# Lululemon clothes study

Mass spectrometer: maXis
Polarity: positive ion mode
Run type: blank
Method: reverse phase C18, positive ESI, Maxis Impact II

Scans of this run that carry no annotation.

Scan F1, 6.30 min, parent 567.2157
m/z	INTENSITY
567.219	100
565.299	10
210.143	9
228.140	8
348.116	8
531.290	7
564.369	7
153.092	7
245.068	7
347.112	7
521.331	7
179.110	6
246.026	6
382.220	6
399.196	6
233.078	6
327.158	6
391.329	6
499.360	6
281.142	6
329.204	6
361.216	6
381.275	6
151.112	6
298.174	6
428.231	6
123.088	6
133.077	6
211.105	6
287.150	6
339.157	6
463.312	6
491.249	6
565.376	6
131.070	5
228.167	5

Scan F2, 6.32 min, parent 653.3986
m/z	INTENSITY
653.404	100
184.071	34
609.361	14
651.402	13
465.293	11
637.414	9
133.084	9
227.142	7
610.379	6
337.103	6
379.266	6
435.332	6
443.239	6
547.296	6
265.137	5
510.281	5
142.073	5
163.127	5
427.275	5
295.166	5
468.672	5
650.400	5
243.138	5
306.129	5
457.219	5
121.061	5
291.233	5
308.122	5
412.277	5
185.094	4
281.200	4
320.165	4
390.203	4
453.276	4
634.408	4
209.128	4

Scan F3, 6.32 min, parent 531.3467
m/z	INTENSITY
529.314	100
369.229	88
513.338	58
171.102	54
529.817	50
189.111	49
514.344	48
127.111	46
227.124	44
245.143	42
371.244	42
388.237	40
387.239	39
97.104	38
99.044	35
342.159	34
201.148	31
208.095	31
343.252	31
388.204	30
345.246	29
387.466	29
75.957	28
372.242	28
182.201	27
228.128	27
87.046	27
89.082	27
129.074	27
217.123	27
353.195	27
511.362	27
236.104	26
257.061	26
293.206	26
415.281	26

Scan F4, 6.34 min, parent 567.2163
m/z	INTENSITY
567.217	100
565.332	16
439.273	10
445.191	10
546.313	9
556.780	9
137.053	8
269.164	8
228.071	8
247.092	8
442.344	8
195.093	8
208.141	8
209.128	8
265.031	8
248.117	7
305.180	7
396.848	7
467.255	7
287.147	7
327.198	7
366.134	7
536.347	7
227.061	7
348.115	7
424.128	7
125.093	7
203.138	7
262.176	7
411.166	7
280.094	6
531.368	6
305.252	6
313.328	6
549.330	6
133.087	6

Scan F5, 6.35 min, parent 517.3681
m/z	INTENSITY
517.369	100
515.309	56
515.376	47
189.112	43
290.175	37
245.137	36
319.224	34
145.051	33
503.296	33
141.059	32
497.382	31
135.074	30
175.018	30
249.153	30
185.083	29
329.164	29
346.172	28
164.084	27
253.142	27
459.671	27
133.081	26
481.343	26
237.090	25
313.155	25
361.208	25
402.198	25
177.119	24
207.137	23
287.204	23
294.175	23
446.214	23
482.364	23
499.315	23
151.078	23
183.103	23
218.116	23

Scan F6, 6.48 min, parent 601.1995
m/z	INTENSITY
601.206	100
381.097	15
479.166	10
233.077	8
382.103	6
234.078	6
127.113	6
271.132	6
581.418	6
441.144	6
237.223	5
545.384	5
261.114	5
480.164	5
598.458	5
133.103	5
233.050	5
447.314	5
163.112	5
306.231	5
362.178	5
443.318	5
189.110	5
199.111	5
219.106	5
321.121	5
199.058	5
372.272	5
420.266	5
149.073	4
265.223	4
319.193	4
517.266	4
547.306	4
491.351	4
599.354	4

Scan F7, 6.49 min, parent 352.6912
m/z	INTENSITY
245.068	100
263.080	98
227.140	80
125.082	69
227.053	69
337.278	67
250.148	63
251.233	63
311.221	63
181.029	59
325.188	59
347.207	59
86.098	57
165.068	57
193.193	57
232.159	57
299.271	57
123.119	55
181.085	55
183.141	55
213.125	55
313.107	55
235.111	53
151.027	51
155.109	51
185.051	51
228.089	51
264.078	51
309.225	51
316.180	51
335.297	49
351.073	49
246.142	47
279.245	47
280.198	47
317.253	47

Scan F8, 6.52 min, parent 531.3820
m/z	INTENSITY
531.386	100
529.363	14
129.053	13
139.115	13
446.249	12
260.155	11
264.160	11
458.123	11
275.131	10
482.243	10
529.309	10
145.066	10
189.110	10
307.183	10
360.176	10
161.134	10
211.100	10
217.097	10
438.229	10
505.304	10
179.070	9
227.121	9
403.250	9
485.287	9
177.109	9
419.234	9
149.129	9
259.167	9
377.265	9
435.204	9
518.811	9
151.176	8
189.044	8
278.185	8
376.271	8
401.261	8

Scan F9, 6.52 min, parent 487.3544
m/z	INTENSITY
487.360	100
485.340	44
369.698	21
192.090	19
85.099	18
193.154	17
329.215	17
211.123	16
238.959	16
282.094	15
218.066	15
478.350	15
141.128	14
191.169	14
199.130	14
471.367	14
110.099	13
453.357	13
485.166	13
127.151	13
223.145	13
273.037	13
311.199	13
333.184	13
109.100	12
329.110	12
472.299	12
177.115	11
212.070	11
254.088	11
479.247	11
263.086	11
326.755	11
409.194	11
429.304	11
484.327	11

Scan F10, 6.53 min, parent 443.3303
m/z	INTENSITY
443.334	100
441.309	34
195.121	18
245.046	16
441.696	15
256.210	14
332.221	14
441.276	13
207.026	13
229.167	13
325.188	12
425.327	12
165.125	12
245.243	12
381.170	12
427.354	12
249.890	11
277.219	11
177.122	10
241.196	10
257.189	10
125.060	10
169.094	10
179.110	10
199.077	10
233.164	10
245.078	10
383.284	10
197.135	9
323.190	9
399.145	9
237.189	9
238.049	9
247.243	9
409.303	9
425.269	9

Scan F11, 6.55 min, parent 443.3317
m/z	INTENSITY
443.336	100
441.317	11
265.252	9
97.102	8
211.060	8
169.117	7
143.075	6
237.100	6
333.078	6
75.102	6
129.983	6
91.053	6
349.221	6
249.154	5
271.204	5
390.165	5
99.118	5
195.101	5
247.212	5
159.105	5
241.072	5
207.071	5
409.758	5
253.190	5
345.217	5
405.272	5
261.103	4
357.287	4
319.079	4
331.089	4

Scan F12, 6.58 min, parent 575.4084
m/z	INTENSITY
575.413	100
513.164	5
129.058	5
367.272	5
542.342	5
233.112	5
573.418	5
211.141	4
327.151	4
223.145	4
249.154	4
264.069	4
494.238	4
89.057	4
218.125	4
525.373	4
99.986	4
233.079	4
397.333	4
108.056	4
133.087	4
183.208	4
306.946	4
163.152	4
221.120	4
272.051	4
333.188	4
243.204	3
357.189	3
373.168	3
374.207	3
541.852	3
189.123	3
337.106	3
512.201	3
541.359	3
